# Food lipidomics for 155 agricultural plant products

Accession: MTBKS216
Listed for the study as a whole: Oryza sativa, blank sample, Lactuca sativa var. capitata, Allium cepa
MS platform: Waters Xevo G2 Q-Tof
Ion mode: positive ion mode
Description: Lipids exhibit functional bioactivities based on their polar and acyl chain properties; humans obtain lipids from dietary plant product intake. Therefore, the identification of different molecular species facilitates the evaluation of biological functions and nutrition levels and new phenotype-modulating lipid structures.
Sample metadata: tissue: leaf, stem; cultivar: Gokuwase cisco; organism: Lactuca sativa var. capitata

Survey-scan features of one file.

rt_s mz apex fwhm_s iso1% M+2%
606 894.5488 4.4e2 3 - -
606 782.5728 4.3e2 2 - -
606 688.4820 3.7e2 4 - -
606 1101.0280 3.1e2 2 - -
607 871.5734 1.3e3 14 - -
607 885.8588 5.9e2 1 - -
607 142.1224 4.3e2 2 - -
607 445.3679 4.1e2 2 - -
607 1148.8845 4.1e2 7 - -
607 985.9254 4.0e2 2 - -
607 167.0359 4.0e2 2 - -
607 537.4385 3.6e2 4 - -
607 427.3844 3.5e2 1 - -
607 129.1000 3.2e2 4 - -
607 169.1340 7.7e2 1 - -
607 279.1548 3.4e2 2 - -
607 884.8349 1.2e3 6 - -
607 758.5634 5.4e2 3 - -
607 139.1201 4.5e2 3 - -
608 714.4888 8.5e2 4 - -
608 1149.8942 4.2e2 2 - -
608 887.8305 3.1e2 3 - -
608 985.9011 7.7e2 5 - -
608 907.5206 2.8e2 3 - -
609 391.2894 9.9e2 2 - -
609 155.1086 6.7e2 1 - -
609 429.3667 4.1e2 1 - -
609 1150.8891 3.8e2 2 84 -
609 885.8418 6.3e2 5 - -
609 893.5287 4.9e2 5 - -
609 279.1611 4.4e2 3 - -
609 784.5675 3.2e2 3 - -
609 1101.0159 3.0e2 2 - -
610 151.1276 4.3e2 2 - -
610 716.5238 3.8e2 2 - -
610 1150.8695 5.7e2 1 - -
610 850.6031 2.8e2 2 - -
610 1048.9300 5.9e2 2 - -
610 713.4868 4.3e2 4 - -
610 1089.9394 4.2e2 3 66 -
610 139.1245 3.6e2 2 - -
610 129.1051 3.2e2 2 - -
610 128.1063 3.2e2 4 - -
610 391.2834 1.4e3 9 - -
610 149.9319 1.0e3 4 - -
610 714.5074 7.0e2 2 42 -
611 188.9584 1.2e3 8 - -
611 151.1225 4.6e2 3 - -
611 976.8870 3.3e2 1 - -
611 893.5473 4.6e2 2 - -
611 149.0189 3.7e2 2 - -
611 1050.9018 3.3e2 4 - -
611 873.5791 2.8e2 3 - -
612 1060.0162 6.0e2 1 - -
612 850.5755 2.9e2 2 - -
612 1048.8956 1.4e3 7 - -
612 391.2889 1.2e3 4 - -
612 756.5447 3.6e2 2 - -
612 894.5499 3.8e2 5 - -
613 167.0350 4.7e2 7 - -
613 976.9160 3.7e2 2 - -
613 149.0289 3.5e2 3 - -
613 536.4437 7.1e2 3 - -
613 149.9365 4.9e2 5 - -
613 871.5640 1.3e3 3 - -
613 977.9097 4.3e2 3 - -
614 1050.9220 3.8e2 6 - -
614 190.9598 8.7e2 3 - -
614 425.7985 3.7e2 5 - -
614 128.1070 3.6e2 2 - -
614 759.5626 3.2e2 4 - -
615 129.1072 3.2e2 2 - -
615 537.4476 3.0e2 2 - -
615 170.1298 1.1e3 18 - -
615 780.5575 3.3e2 5 - -
615 190.9562 7.1e2 4 - -
616 1049.9282 4.2e2 2 - -
616 908.5152 3.2e2 1 - -
616 873.5798 3.2e2 8 - -
616 445.3617 2.9e2 2 - -
616 691.5011 3.5e2 2 - -
616 199.1680 4.2e2 2 - -
616 125.1087 3.9e2 2 - -
617 871.5763 1.2e3 8 - -
617 190.9643 3.9e2 2 - -
617 808.8081 3.2e2 2 - -
617 912.8620 6.6e2 2 - -
617 758.5696 4.3e2 3 - -
617 690.4939 4.2e2 1 - -
617 872.5804 1.2e3 4 - -
617 714.5065 6.8e2 4 - -
617 537.4397 4.4e2 4 36 -
617 712.4855 6.5e2 3 - -
617 199.1628 2.8e2 3 - -
618 147.9367 4.4e2 4 - -
618 207.1606 3.4e2 3 - -
618 147.9328 1.1e3 13 - -
618 536.4273 8.3e2 3 - -
618 893.5254 6.0e2 3 - -
618 834.8089 5.3e2 2 - -
619 782.5651 3.5e2 2 - -
619 713.4810 3.1e2 2 - -
619 834.8363 5.8e2 2 - -
619 861.8352 4.0e2 2 - -
619 338.3395 3.5e2 5 - -
619 535.4335 3.1e2 3 - -
619 575.5120 3.0e2 2 - -
619 871.5626 1.2e3 3 - -
619 691.5066 2.9e2 2 - -
620 860.8104 5.5e2 2 - -
620 894.5466 4.2e2 2 - -
620 838.8648 3.1e2 2 - -
620 188.9608 7.6e2 2 - -
620 878.8634 6.8e2 2 - -
620 690.5269 1.0e3 1 - -
620 695.4707 4.4e2 2 - -
620 861.8569 3.0e2 2 - -
621 759.5659 6.1e2 1 - -
621 877.8685 4.2e2 3 - -
621 892.5526 3.6e2 2 - -
621 834.8240 7.4e2 3 - -
621 167.0345 5.1e2 1 - -
621 425.7997 4.2e2 2 - -
621 149.0195 3.4e2 2 - -
621 715.5023 3.0e2 2 - -
621 819.8075 1.1e3 2 - -
621 171.1399 4.2e2 2 - -
621 183.1433 3.6e2 3 - -
621 149.0275 3.4e2 2 - -
621 183.1498 3.9e2 9 - -
621 695.4547 3.2e2 8 - -
622 894.5295 3.6e2 2 68 -
622 893.5430 5.3e2 4 - -
622 872.5648 1.0e3 12 - -
622 835.8327 4.0e2 4 - -
622 961.9063 3.1e2 2 - -
622 760.5866 3.0e2 2 - -
623 188.9589 1.1e3 13 - -
623 190.9551 7.6e2 2 - -
623 860.8508 4.4e2 4 - -
623 128.1046 3.7e2 2 - -
623 149.9324 9.3e2 19 - -
623 837.8590 4.8e2 1 - -
623 834.8399 4.6e2 3 - -
623 893.5183 4.3e2 2 - -
623 171.1505 4.0e2 7 - -
623 537.4282 6.8e2 2 - -
623 886.8612 3.0e2 2 - -
623 712.4942 5.1e2 2 - -
623 893.5577 4.2e2 2 - -
623 694.7449 3.4e2 2 - -
624 714.5023 8.1e2 4 - -
624 960.8928 4.3e2 3 - -
624 129.1043 3.4e2 2 - -
624 782.5629 3.3e2 2 - -
624 169.1352 7.4e2 10 - -
624 1206.0618 1.1e3 5 - -
624 425.7940 4.1e2 2 - -
624 167.0330 3.9e2 3 - -
624 871.5715 1.2e3 8 - -
624 155.1118 3.4e2 1 - -
625 716.5243 3.6e2 2 - -
625 139.1241 3.3e2 2 - -
625 1247.0931 2.8e2 4 - -
625 928.8755 3.1e2 5 - -
625 1207.0805 3.0e2 2 - -
625 167.0349 4.1e2 3 - -
626 171.1502 5.0e2 4 - -
626 392.2903 4.3e2 3 - -
626 886.8376 1.5e3 5 - -
626 537.4463 5.0e2 2 - -
627 714.5065 4.1e2 3 - -
627 207.1604 3.8e2 2 - -
627 535.4179 2.9e2 1 - -
627 1206.0774 5.4e2 2 - -
627 279.1603 5.3e2 1 - -
627 712.4874 5.0e2 4 - -
627 887.8407 9.5e2 5 51 -
627 893.5102 7.3e2 2 - -
628 1207.0676 4.0e2 1 - -
628 895.5367 3.7e2 2 - -
628 142.1228 3.1e2 2 - -
628 886.8547 8.4e2 2 - -
628 241.2034 5.8e2 1 - -
628 892.5214 4.4e2 3 - -
628 170.1299 1.0e3 11 - -
628 893.5589 3.3e2 2 - -
628 170.1271 1.1e3 2 - -
629 392.2852 5.3e2 4 - -
629 758.5695 3.8e2 3 - -
629 715.5132 3.2e2 3 - -
629 151.1200 3.1e2 7 - -
629 690.5093 5.0e2 4 - -
629 149.0311 4.5e2 2 - -
629 872.5710 8.1e2 7 - -
629 537.4389 3.9e2 5 - -
629 1206.0888 3.1e2 2 - -
629 1206.0449 5.9e2 1 - -
629 129.1037 3.3e2 3 - -
629 183.1540 2.9e2 2 - -
